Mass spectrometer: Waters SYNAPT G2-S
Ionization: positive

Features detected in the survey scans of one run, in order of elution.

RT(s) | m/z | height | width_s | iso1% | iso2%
101 | 148.076 | 8.5e2 | 10 | - | -
101 | 133.065 | 7.9e2 | 32 | - | -
101 | 286.176 | 6.7e2 | 7 | - | -
102 | 271.060 | 7.8e3 | 5 | - | -
102 | 585.288 | 7.8e3 | 3 | - | -
102 | 244.155 | 6.2e3 | 7 | - | -
102 | 245.161 | 6.0e3 | 4 | - | -
102 | 623.124 | 4.4e3 | 9 | - | -
102 | 310.147 | 3.3e3 | 6 | - | -
102 | 183.113 | 2.8e3 | 4 | - | -
102 | 284.148 | 2.0e3 | 6 | - | -
102 | 155.118 | 1.5e3 | 13 | - | -
102 | 252.160 | 1.3e3 | 9 | - | -
102 | 258.133 | 1.1e3 | 4 | - | -
103 | 116.051 | 4.7e3 | 6 | - | -
103 | 401.237 | 4.0e3 | 4 | - | -
103 | 220.064 | 3.9e3 | 4 | - | -
103 | 144.066 | 3.0e3 | 4 | - | -
103 | 165.103 | 1.5e3 | 5 | - | -
103 | 301.086 | 1.1e3 | 11 | - | -
103 | 141.019 | 9.3e2 | 14 | - | -
103 | 252.086 | 8.5e2 | 17 | - | -
103 | 305.150 | 8.0e2 | 5 | - | -
104 | 166.086 | 7.0e3 | 9 | - | -
104 | 159.029 | 6.8e3 | 5 | - | -
104 | 264.142 | 5.7e3 | 13 | - | -
104 | 223.097 | 5.6e3 | 4 | - | -
104 | 133.086 | 4.8e3 | 12 | - | -
104 | 208.061 | 4.3e3 | 4 | - | -
104 | 241.106 | 4.1e3 | 5 | - | -
104 | 177.112 | 3.1e3 | 15 | - | -
104 | 167.071 | 2.9e3 | 5 | - | -
104 | 297.182 | 2.5e3 | 3 | - | -
104 | 197.093 | 2.2e3 | 7 | - | -
104 | 285.147 | 1.9e3 | 5 | - | -
104 | 278.103 | 1.6e3 | 6 | - | -
104 | 213.112 | 1.1e3 | 13 | - | -
104 | 232.098 | 9.9e2 | 7 | - | -
105 | 120.081 | 6.5e3 | 14 | 13 | -
105 | 234.113 | 5.8e3 | 8 | - | -
105 | 121.065 | 3.7e3 | 10 | - | -
105 | 272.095 | 3.3e3 | 4 | - | -
105 | 164.037 | 3.1e3 | 4 | - | -
105 | 273.076 | 2.4e3 | 4 | - | -
105 | 317.120 | 2.2e3 | 7 | - | -
105 | 259.076 | 1.9e3 | 4 | - | -
105 | 365.085 | 1.6e3 | 4 | - | -
105 | 223.060 | 1.4e3 | 6 | - | -
105 | 254.151 | 1.2e3 | 9 | - | -
105 | 212.128 | 1.0e3 | 13 | - | -
105 | 139.076 | 1.0e3 | 22 | - | -
105 | 191.070 | 7.9e2 | 6 | - | -
106 | 146.060 | 5.8e3 | 4 | - | -
106 | 225.123 | 5.2e3 | 6 | - | -
106 | 131.086 | 4.3e3 | 7 | - | -
106 | 202.108 | 4.2e3 | 4 | - | -
106 | 107.050 | 4.2e3 | 5 | - | -
106 | 274.111 | 4.1e3 | 9 | - | -
106 | 257.083 | 2.8e3 | 7 | - | -
106 | 149.060 | 2.7e3 | 5 | - | -
106 | 249.123 | 2.4e3 | 3 | - | -
106 | 216.123 | 2.2e3 | 6 | - | -
106 | 195.066 | 2.1e3 | 6 | - | -
106 | 192.066 | 2.1e3 | 6 | - | -
106 | 129.069 | 1.7e3 | 5 | - | -
106 | 209.081 | 1.0e3 | 11 | - | -
106 | 293.115 | 8.8e2 | 6 | - | -
106 | 103.055 | 7.0e2 | 10 | - | -
107 | 153.055 | 7.8e3 | 4 | - | -
107 | 137.060 | 6.6e3 | 4 | - | -
107 | 283.165 | 6.5e3 | 4 | - | -
107 | 211.144 | 4.7e3 | 3 | - | -
107 | 156.102 | 4.2e3 | 5 | - | -
107 | 186.058 | 3.8e3 | 6 | - | -
107 | 445.265 | 3.4e3 | 4 | - | -
107 | 128.107 | 2.4e3 | 7 | - | -
107 | 125.060 | 2.4e3 | 4 | - | -
107 | 462.291 | 2.2e3 | 4 | - | -
107 | 250.111 | 2.2e3 | 6 | - | -
107 | 369.116 | 1.8e3 | 3 | - | -
107 | 467.247 | 1.3e3 | 4 | - | -
107 | 200.128 | 1.3e3 | 18 | - | -
107 | 255.086 | 1.2e3 | 11 | - | -
107 | 172.076 | 9.6e2 | 19 | - | -
107 | 131.051 | 8.8e2 | 17 | - | -
107 | 240.086 | 8.4e2 | 6 | - | -
108 | 254.102 | 6.9e3 | 4 | - | -
108 | 221.128 | 5.5e3 | 3 | - | -
108 | 283.129 | 5.1e3 | 4 | - | -
108 | 178.087 | 3.8e3 | 4 | - | -
108 | 237.159 | 2.4e3 | 7 | - | -
108 | 211.096 | 1.5e3 | 8 | - | -
108 | 313.187 | 1.1e3 | 5 | - | -
108 | 189.091 | 1.0e3 | 9 | - | -
108 | 237.074 | 8.8e2 | 13 | - | -
109 | 134.060 | 7.4e3 | 6 | - | -
109 | 427.135 | 7.3e3 | 4 | - | -
109 | 251.139 | 7.3e3 | 5 | - | -
109 | 406.207 | 6.6e3 | 4 | - | -
109 | 149.096 | 6.0e3 | 8 | - | -
109 | 180.103 | 4.5e3 | 5 | - | -
109 | 167.107 | 4.4e3 | 4 | - | -
109 | 145.102 | 3.2e3 | 5 | - | -
109 | 205.098 | 3.1e3 | 4 | - | -
109 | 163.112 | 3.0e3 | 6 | - | -
109 | 178.050 | 2.7e3 | 4 | - | -
109 | 220.097 | 2.7e3 | 4 | - | -
109 | 152.108 | 1.8e3 | 5 | - | -
109 | 327.156 | 1.7e3 | 6 | - | -
109 | 153.091 | 1.7e3 | 14 | - | -
109 | 193.086 | 1.5e3 | 6 | - | -
109 | 173.096 | 1.4e3 | 11 | - | -
109 | 232.117 | 1.4e3 | 8 | - | -
109 | 235.108 | 1.1e3 | 8 | - | -
109 | 135.117 | 9.1e2 | 5 | - | -
109 | 159.081 | 4.7e2 | 8 | - | -
110 | 271.060 | 7.2e3 | 4 | - | -
110 | 175.149 | 6.0e3 | 4 | - | -
110 | 158.061 | 5.3e3 | 3 | - | -
110 | 207.065 | 2.9e3 | 4 | - | -
110 | 372.126 | 2.8e3 | 5 | - | -
110 | 282.145 | 2.6e3 | 5 | - | -
110 | 242.139 | 2.5e3 | 4 | - | -
110 | 225.076 | 2.4e3 | 5 | - | -
110 | 316.212 | 2.2e3 | 3 | - | -
110 | 204.102 | 2.1e3 | 5 | - | -
110 | 119.086 | 2.1e3 | 6 | - | -
110 | 251.092 | 1.7e3 | 5 | - | -
110 | 346.160 | 1.3e3 | 8 | - | -
110 | 117.072 | 1.2e3 | 15 | - | -
110 | 387.201 | 1.0e3 | 6 | - | -
110 | 239.092 | 7.2e2 | 10 | - | -
111 | 227.139 | 7.5e3 | 6 | - | -
111 | 195.101 | 7.1e3 | 3 | - | -
111 | 387.162 | 3.9e3 | 3 | - | -
111 | 163.076 | 3.0e3 | 6 | - | -
111 | 339.155 | 2.9e3 | 3 | - | -
111 | 174.056 | 2.5e3 | 5 | - | -
111 | 168.102 | 2.5e3 | 4 | - | -
111 | 565.155 | 2.3e3 | 5 | - | -
111 | 246.170 | 2.2e3 | 8 | - | -
111 | 132.045 | 2.2e3 | 5 | - | -
111 | 205.087 | 1.3e3 | 5 | - | -
111 | 256.155 | 1.2e3 | 4 | - | -
112 | 160.076 | 5.3e3 | 6 | - | -
112 | 181.086 | 4.1e3 | 6 | - | -
112 | 266.140 | 3.9e3 | 4 | - | -
112 | 413.178 | 3.2e3 | 6 | - | -
112 | 135.081 | 2.2e3 | 8 | - | -
112 | 193.123 | 1.9e3 | 12 | - | -
112 | 232.134 | 1.7e3 | 10 | - | -
112 | 211.133 | 1.5e3 | 5 | - | -
112 | 291.133 | 1.3e3 | 11 | - | -
112 | 333.145 | 9.1e2 | 15 | - | -
112 | 349.144 | 6.8e2 | 5 | - | -
112 | 128.062 | 6.6e2 | 11 | - | -
112 | 329.119 | 6.4e2 | 8 | - | -
113 | 177.055 | 7.6e3 | 4 | - | -
113 | 243.134 | 7.4e3 | 4 | - | -
113 | 261.091 | 6.8e3 | 4 | - | -
113 | 201.124 | 5.8e3 | 5 | - | -
113 | 231.113 | 5.3e3 | 7 | - | -
113 | 123.045 | 5.1e3 | 5 | - | -
113 | 207.138 | 5.0e3 | 5 | - | -
113 | 225.124 | 4.0e3 | 5 | - | -
113 | 168.081 | 2.7e3 | 4 | - | -
113 | 219.138 | 2.2e3 | 4 | - | -
113 | 147.117 | 1.8e3 | 10 | - | -
113 | 229.119 | 1.5e3 | 14 | - | -
113 | 265.144 | 8.0e2 | 12 | - | -
115 | 331.133 | 7.7e3 | 4 | - | -
115 | 109.102 | 6.2e3 | 4 | - | -
115 | 151.112 | 4.3e3 | 5 | - | -
115 | 240.123 | 3.2e3 | 13 | - | -
115 | 143.073 | 3.1e3 | 5 | - | -
115 | 181.098 | 2.6e3 | 8 | - | -
115 | 343.137 | 2.5e3 | 4 | - | -
115 | 275.140 | 2.1e3 | 5 | - | -
115 | 151.076 | 2.0e3 | 6 | - | -
115 | 164.108 | 1.9e3 | 6 | - | -
115 | 177.102 | 1.2e3 | 11 | - | -
115 | 145.065 | 6.2e2 | 29 | - | -
116 | 158.097 | 7.4e3 | 6 | - | -
116 | 161.108 | 6.3e3 | 5 | - | -
116 | 163.123 | 5.4e3 | 6 | - | -
116 | 176.107 | 4.7e3 | 6 | - | -
116 | 162.092 | 4.6e3 | 6 | - | -
116 | 122.060 | 4.5e3 | 4 | - | -
116 | 148.076 | 4.5e3 | 6 | - | -
116 | 128.071 | 4.0e3 | 4 | - | -
116 | 357.152 | 2.9e3 | 5 | - | -
116 | 220.097 | 2.6e3 | 3 | - | -
116 | 132.081 | 2.5e3 | 5 | - | -
116 | 176.073 | 2.4e3 | 5 | - | -
116 | 346.197 | 1.9e3 | 7 | - | -
116 | 313.129 | 1.8e3 | 9 | - | -
116 | 165.055 | 1.5e3 | 4 | - | -
116 | 378.167 | 1.2e3 | 10 | - | -
116 | 243.114 | 1.2e3 | 7 | - | -
116 | 239.128 | 1.0e3 | 5 | - | -
117 | 131.086 | 4.1e3 | 4 | - | -
117 | 341.081 | 3.0e3 | 3 | - | -
117 | 209.154 | 2.4e3 | 9 | - | -
117 | 425.178 | 2.4e3 | 6 | - | -
117 | 173.133 | 2.1e3 | 4 | - | -
117 | 295.075 | 1.9e3 | 5 | - | -
117 | 229.104 | 1.3e3 | 9 | - | -
117 | 227.164 | 1.3e3 | 4 | - | -
117 | 366.117 | 1.1e3 | 8 | - | -
117 | 295.115 | 1.1e3 | 4 | - | -
117 | 182.081 | 1.1e3 | 5 | - | -
117 | 380.134 | 1.0e3 | 9 | - | -
117 | 286.110 | 9.6e2 | 4 | - | -
117 | 177.164 | 7.8e2 | 5 | - | -
117 | 250.108 | 6.5e2 | 20 | - | -
118 | 247.075 | 2.6e3 | 3 | - | -
118 | 172.061 | 1.9e3 | 3 | - | -
118 | 253.119 | 1.8e3 | 7 | - | -
118 | 463.086 | 1.2e3 | 5 | - | -
118 | 260.094 | 8.3e2 | 7 | - | -
119 | 179.107 | 5.4e3 | 4 | - | -
119 | 136.076 | 3.2e3 | 10 | - | -
119 | 164.038 | 2.7e3 | 5 | - | -
119 | 275.093 | 2.4e3 | 6 | - | -
119 | 122.027 | 2.3e3 | 6 | - | -
119 | 125.096 | 1.8e3 | 6 | - | -
119 | 159.092 | 1.5e3 | 7 | - | -
119 | 308.161 | 1.5e3 | 5 | - | -
119 | 135.117 | 1.4e3 | 4 | - | -
119 | 201.128 | 1.2e3 | 10 | - | -
119 | 224.092 | 1.2e3 | 7 | - | -
119 | 287.055 | 1.1e3 | 5 | - | -
119 | 403.196 | 8.2e2 | 13 | - | -
119 | 313.176 | 5.4e2 | 7 | - | -
120 | 303.154 | 6.1e3 | 4 | - | -
120 | 493.281 | 3.5e3 | 3 | - | -
120 | 105.070 | 1.5e3 | 35 | - | -
120 | 233.118 | 1.1e3 | 28 | - | -
120 | 352.139 | 8.8e2 | 5 | - | -
120 | 152.108 | 7.4e2 | 5 | - | -
120 | 215.107 | 5.5e2 | 6 | - | -
121 | 131.050 | 7.2e3 | 3 | - | -
121 | 151.112 | 4.7e3 | 3 | - | -
121 | 123.117 | 3.7e3 | 4 | - | -
121 | 158.082 | 3.5e3 | 3 | - | -
121 | 252.087 | 2.9e3 | 4 | - | -
121 | 342.191 | 2.8e3 | 6 | - | -
121 | 153.055 | 2.7e3 | 6 | - | -
121 | 192.066 | 2.6e3 | 3 | - | -
121 | 369.116 | 2.4e3 | 3 | - | -
121 | 195.076 | 2.0e3 | 6 | - | -
121 | 427.193 | 1.7e3 | 4 | - | -
121 | 193.159 | 1.6e3 | 11 | - | -
121 | 124.076 | 1.5e3 | 7 | - | -
121 | 280.121 | 1.3e3 | 5 | - | -
121 | 248.128 | 1.3e3 | 11 | - | -
121 | 257.150 | 1.2e3 | 4 | - | -
121 | 205.123 | 1.1e3 | 12 | - | -
121 | 282.134 | 1.0e3 | 8 | - | -
121 | 159.081 | 6.6e2 | 18 | - | -
122 | 196.097 | 4.0e3 | 4 | - | -
122 | 206.082 | 2.9e3 | 6 | - | -
122 | 223.145 | 2.2e3 | 3 | - | -
122 | 653.134 | 2.1e3 | 4 | - | -
122 | 295.165 | 1.4e3 | 3 | - | -
122 | 193.050 | 7.4e2 | 7 | - | -
122 | 282.131 | 7.3e2 | 11 | - | -
122 | 399.165 | 5.6e2 | 9 | - | -
122 | 261.149 | 5.6e2 | 58 | - | -
123 | 237.123 | 4.6e3 | 5 | - | -
123 | 118.066 | 4.1e3 | 5 | - | -
123 | 144.045 | 3.5e3 | 3 | - | -
123 | 319.127 | 3.0e3 | 5 | - | -
123 | 192.102 | 2.8e3 | 4 | - | -
123 | 207.138 | 2.6e3 | 4 | - | -
123 | 353.084 | 2.3e3 | 6 | - | -
123 | 209.130 | 2.1e3 | 6 | - | -
123 | 137.096 | 2.1e3 | 6 | - | -
123 | 235.170 | 1.7e3 | 5 | - | -
123 | 207.101 | 1.3e3 | 5 | - | -
123 | 387.201 | 1.3e3 | 3 | - | -
123 | 250.143 | 1.1e3 | 7 | - | -
123 | 360.193 | 9.5e2 | 12 | - | -
123 | 262.110 | 6.7e2 | 13 | - | -
123 | 263.129 | 6.2e2 | 12 | - | -
124 | 251.089 | 6.2e3 | 4 | - | -
124 | 452.155 | 3.2e3 | 3 | - | -
124 | 242.139 | 2.6e3 | 6 | - | -
124 | 594.370 | 2.5e3 | 3 | - | -
124 | 236.091 | 2.3e3 | 8 | - | -
124 | 263.089 | 2.1e3 | 4 | - | -
124 | 252.122 | 2.0e3 | 6 | - | -
124 | 410.106 | 1.4e3 | 3 | - | -
124 | 241.106 | 1.3e3 | 12 | - | -
124 | 130.086 | 8.8e2 | 12 | - | -
124 | 214.144 | 6.4e2 | 7 | - | -
124 | 268.120 | 6.2e2 | 12 | - | -
124 | 268.155 | 5.7e2 | 11 | - | -
124 | 161.060 | 5.6e2 | 5 | - | -
125 | 128.050 | 6.9e3 | 4 | - | -
125 | 194.081 | 6.3e3 | 3 | - | -
125 | 163.039 | 3.4e3 | 4 | - | -
125 | 123.045 | 3.1e3 | 4 | - | -
125 | 193.086 | 2.3e3 | 5 | - | -
125 | 174.056 | 2.0e3 | 4 | - | -
125 | 266.102 | 1.8e3 | 6 | - | -
125 | 239.090 | 1.4e3 | 4 | - | -
125 | 244.117 | 1.3e3 | 6 | - | -
125 | 177.091 | 1.2e3 | 12 | - | -
125 | 405.131 | 9.4e2 | 4 | - | -
125 | 221.081 | 5.3e2 | 12 | - | -
125 | 306.098 | 5.1e2 | 5 | - | -
126 | 191.107 | 7.0e3 | 4 | - | -
126 | 265.155 | 6.5e3 | 5 | - | -
126 | 149.097 | 6.2e3 | 4 | - | -
126 | 249.111 | 4.7e3 | 4 | - | -
126 | 120.081 | 4.1e3 | 4 | - | -
126 | 227.129 | 3.9e3 | 4 | - | -
126 | 154.123 | 3.7e3 | 3 | - | -
126 | 167.107 | 2.9e3 | 5 | - | -
126 | 135.044 | 2.8e3 | 4 | - | -
126 | 131.086 | 2.5e3 | 6 | - | -
126 | 288.127 | 2.4e3 | 6 | - | -
126 | 226.110 | 2.1e3 | 6 | - | -
126 | 260.150 | 2.0e3 | 6 | - | -
126 | 107.086 | 1.8e3 | 16 | - | -
126 | 443.169 | 9.2e2 | 6 | - | -
126 | 194.118 | 8.1e2 | 19 | - | -
126 | 195.065 | 5.2e2 | 6 | - | -
126 | 177.128 | 4.8e2 | 16 | - | -
127 | 150.092 | 7.0e3 | 3 | - | -
127 | 182.118 | 6.4e3 | 3 | - | -
127 | 162.092 | 4.4e3 | 7 | - | -
127 | 219.102 | 3.9e3 | 9 | - | -
127 | 197.117 | 3.3e3 | 4 | - | -
127 | 163.112 | 3.2e3 | 6 | - | -
127 | 223.144 | 3.1e3 | 3 | - | -
127 | 367.132 | 3.0e3 | 6 | - | -
127 | 121.102 | 1.7e3 | 37 | - | -
127 | 145.050 | 1.4e3 | 5 | - | -
127 | 365.157 | 1.4e3 | 3 | - | -
127 | 237.112 | 1.3e3 | 5 | - | -
127 | 283.165 | 8.8e2 | 9 | - | -
127 | 246.114 | 8.7e2 | 20 | - | -
127 | 203.106 | 7.3e2 | 15 | - | -
127 | 115.055 | 4.8e2 | 4 | - | -
127 | 157.087 | 4.0e2 | 4 | - | -
128 | 225.160 | 5.8e3 | 4 | - | -
128 | 332.206 | 5.5e3 | 4 | - | -
128 | 209.154 | 2.8e3 | 6 | - | -
128 | 168.102 | 2.8e3 | 5 | - | -
128 | 425.178 | 2.2e3 | 7 | - | -
128 | 267.121 | 2.0e3 | 15 | - | -
128 | 189.091 | 1.4e3 | 7 | - | -
128 | 161.096 | 1.3e3 | 21 | - | -
128 | 213.112 | 9.5e2 | 6 | - | -
128 | 273.130 | 7.2e2 | 8 | - | -
128 | 144.102 | 6.4e2 | 31 | - | -
128 | 129.069 | 5.7e2 | 14 | - | -
128 | 155.071 | 5.0e2 | 14 | - | -
129 | 234.149 | 5.7e3 | 4 | - | -
129 | 279.170 | 4.5e3 | 8 | - | -
129 | 211.145 | 3.0e3 | 5 | - | -
129 | 309.131 | 1.5e3 | 5 | - | -
129 | 211.108 | 1.2e3 | 6 | - | -
129 | 269.136 | 1.1e3 | 17 | - | -
129 | 241.144 | 6.9e2 | 12 | - | -
129 | 209.080 | 6.1e2 | 12 | - | -
129 | 1083.244 | 5.8e2 | 6 | - | -
129 | 249.148 | 5.7e2 | 25 | - | -
131 | 147.044 | 7.2e3 | 5 | - | -
131 | 423.198 | 3.9e3 | 4 | - | -
131 | 277.118 | 3.3e3 | 4 | - | -
131 | 287.091 | 3.2e3 | 5 | - | -
131 | 181.097 | 2.7e3 | 5 | - | -
131 | 165.127 | 2.7e3 | 6 | - | -
131 | 147.081 | 2.4e3 | 9 | - | -
131 | 123.117 | 2.0e3 | 5 | - | -
131 | 280.116 | 1.3e3 | 11 | - | -
131 | 259.095 | 1.3e3 | 5 | - | -
131 | 177.055 | 1.1e3 | 6 | - | -
131 | 225.148 | 9.9e2 | 19 | - | -
131 | 302.196 | 8.8e2 | 5 | - | -
131 | 159.117 | 7.8e2 | 34 | - | -
131 | 138.092 | 7.0e2 | 9 | - | -
131 | 265.144 | 4.5e2 | 6 | - | -
131 | 313.161 | 4.2e2 | 10 | - | -
132 | 192.102 | 7.8e3 | 3 | - | -
132 | 592.297 | 6.6e3 | 17 | 34 | 11
132 | 196.095 | 6.4e3 | 3 | - | -
132 | 245.095 | 3.7e3 | 5 | - | -
132 | 134.097 | 3.7e3 | 3 | - | -
132 | 291.100 | 3.5e3 | 5 | - | -
132 | 355.173 | 2.8e3 | 5 | - | -
132 | 207.138 | 2.3e3 | 9 | - | -
132 | 197.129 | 1.5e3 | 5 | - | -
132 | 273.076 | 1.3e3 | 8 | - | -
132 | 423.163 | 1.3e3 | 9 | - | -
132 | 218.079 | 8.5e2 | 10 | - | -
132 | 401.180 | 8.3e2 | 9 | - | -
